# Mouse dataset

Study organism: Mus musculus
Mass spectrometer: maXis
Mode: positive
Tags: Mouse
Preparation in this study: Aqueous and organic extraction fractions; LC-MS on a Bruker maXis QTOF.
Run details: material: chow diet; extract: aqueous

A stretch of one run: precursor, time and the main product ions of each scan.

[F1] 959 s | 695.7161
质荷比  相对强度
695.709  1000
692.461  525
554.364  356
582.377  327
445.277  299
331.239  277
489.307  277
526.844  264
679.463  242
381.247  239
401.925  239
634.776  239
692.695  236
377.243  233
533.353  233
575.729  223
677.491  220
460.301  217
475.301  217
605.918  217
611.442  217
426.288  214

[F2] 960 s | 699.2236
质荷比  相对强度
699.221  1000
696.209  76
670.955  62
621.896  59
696.730  59
417.255  54
359.227  52
634.767  52
518.845  51
695.471  51
444.787  50
685.578  50
518.360  48
687.469  48
525.849  48
421.274  47
682.053  47
569.905  46
584.377  46
684.967  46

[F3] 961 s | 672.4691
质荷比  相对强度
670.449  1000
669.968  949
670.458  869
670.204  788
496.827  628
603.404  606
665.450  599
669.234  591
380.258  547
430.279  540
669.275  540
179.109  525
437.280  525
643.496  525
663.429  525
382.270  518
438.288  511
496.338  511
554.381  511
611.901  511
657.848  511
669.446  511

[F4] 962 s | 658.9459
质荷比  相对强度
658.945  1000
433.281  653
496.323  491
469.315  461
576.378  461
411.257  455
458.813  443
474.307  431
649.776  431
377.247  419
605.918  413
460.290  407
641.422  401
463.965  395
186.117  389
488.981  389
524.344  389
357.892  383
435.284  383
313.203  377
403.263  371
390.920  365

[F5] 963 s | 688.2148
质荷比  相对强度
688.217  1000
685.208  276
684.963  265
684.728  252
685.465  174
598.901  158
496.328  136
438.283  131
683.956  114
467.306  97
577.382  94
673.705  94
673.777  94
578.364  92
445.945  91
685.971  91
460.807  87
669.961  87
461.296  86
512.693  86
684.448  86
381.239  85

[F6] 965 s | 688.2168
质荷比  相对强度
688.215  1000
685.463  258
684.708  228
684.964  224
685.210  210
673.458  195
656.450  122
496.318  121
389.245  85
400.770  85
535.335  85
362.232  83
467.295  83
685.612  81
523.333  79
668.436  75
674.222  75
675.437  75
507.017  74
387.922  73
426.942  72
504.828  71

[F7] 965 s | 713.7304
质荷比  相对强度
713.731  1000
710.733  592
710.482  488
710.229  438
710.983  417
698.995  314
695.466  272
699.261  250
699.729  224
554.882  170
437.259  155
699.469  153
450.982  149
709.986  149
710.606  144
699.544  137
711.799  137
487.328  134
711.730  132
343.872  130
367.234  130
695.429  130

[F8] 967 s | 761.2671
质荷比  相对强度
761.263  1000
758.016  281
758.251  213
747.264  205
757.760  191
435.281  173
583.382  167
721.496  167
758.806  167
641.418  140
447.296  137
137.111  125
587.046  124
747.052  124
186.128  122
203.034  122
699.479  120
746.759  120
757.497  120
248.791  119
664.423  119
438.275  117

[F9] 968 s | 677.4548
质荷比  相对强度
677.461  1000
673.959  406
674.721  350
674.208  237
186.122  171
488.651  169
675.814  161
662.442  159
662.490  157
662.940  153
675.456  153
673.704  151
492.990  144
351.744  142
662.693  140
673.482  138
191.909  136
273.198  132
377.909  132
381.212  128
479.321  128
339.322  126

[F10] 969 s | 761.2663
质荷比  相对强度
761.259  1000
758.009  360
746.513  321
746.741  298
757.510  283
409.267  246
747.279  240
757.745  229
753.593  180
758.765  176
494.976  173
747.014  171
433.281  169
717.453  167
699.733  165
717.971  165
604.929  163
550.717  161
722.014  161
738.541  161
710.217  158
465.282  156

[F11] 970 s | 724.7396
质荷比  相对强度
724.735  1000
721.486  126
721.738  122
721.220  112
710.222  100
722.217  96
706.988  95
621.417  94
709.980  84
409.266  82
722.477  81
335.848  75
361.902  65
158.959  62
274.182  60
417.279  60
722.516  58
671.949  57
690.728  57
707.727  57
710.483  57
713.307  57

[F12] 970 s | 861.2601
质荷比  相对强度
861.262  1000
575.510  156
843.249  144
496.326  121
839.300  115
201.932  108
699.002  105
696.237  104
195.146  101
795.527  101
802.033  99
802.912  99
409.771  96
468.783  96
484.770  96
841.273  96
842.798  95
612.959  93
724.953  93
752.228  93
408.753  92
841.910  90

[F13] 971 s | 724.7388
质荷比  相对强度
724.739  1000
721.734  270
721.488  176
513.337  165
692.964  162
365.103  122
656.429  118
662.962  118
409.917  115
685.482  112
710.220  112
562.045  111
558.686  109
216.924  106
710.743  106
621.402  105
281.186  103
721.990  103
681.715  101
677.134  99
710.478  99
467.319  98

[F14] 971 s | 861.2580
质荷比  相对强度
861.261  1000
841.579  150
842.926  128
842.245  111
365.106  109
841.916  107
137.100  101
841.801  97
832.551  96
209.128  92
857.917  92
738.471  89
216.925  88
351.726  88
525.345  86
823.268  86
166.126  85
342.198  85
583.401  85
302.698  84
761.965  84
852.219  82

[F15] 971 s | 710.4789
质荷比  相对强度
710.474  1000
365.102  279
692.208  207
200.947  202
408.255  186
621.411  151
230.152  135
680.878  135
708.177  135
467.325  133
641.932  133
483.802  131
554.898  130
591.387  130
681.928  128
411.260  126
396.934  125
568.380  123
569.862  123
651.680  123
534.340  120
659.017  120

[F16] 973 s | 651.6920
质荷比  相对强度
651.696  1000
648.695  134
648.184  117
226.955  87
380.252  86
649.200  84
584.391  83
554.366  82
637.676  77
345.996  76
174.946  74
643.415  73
648.930  73
211.008  72
647.546  71
472.427  70
644.763  70
648.427  70
526.349  68
389.263  67
612.457  67
648.787  65

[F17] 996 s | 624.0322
质荷比  相对强度
622.029  1000
540.006  132
558.017  54
477.990  45
624.032  32

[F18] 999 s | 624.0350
质荷比  相对强度
622.028  1000
540.004  131
477.988  58
558.015  40
455.984  34
624.031  30

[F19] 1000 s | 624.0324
质荷比  相对强度
622.029  1000
540.006  147
477.989  56
558.013  48
624.033  35
455.985  34
393.970  33
475.993  33

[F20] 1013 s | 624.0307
质荷比  相对强度
622.028  1000
540.005  122
477.990  56
558.012  40
475.991  36

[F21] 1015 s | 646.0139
质荷比  相对强度
644.012  1000
462.186  170
462.447  145
55.940  140
646.023  133
466.999  128
376.705  123
331.796  121
541.433  116
566.752  116
529.354  114
534.720  109
393.854  108
476.835  106
529.523  104
474.749  103
311.795  101
547.097  101
490.848  99
463.518  97
441.542  96
465.306  96
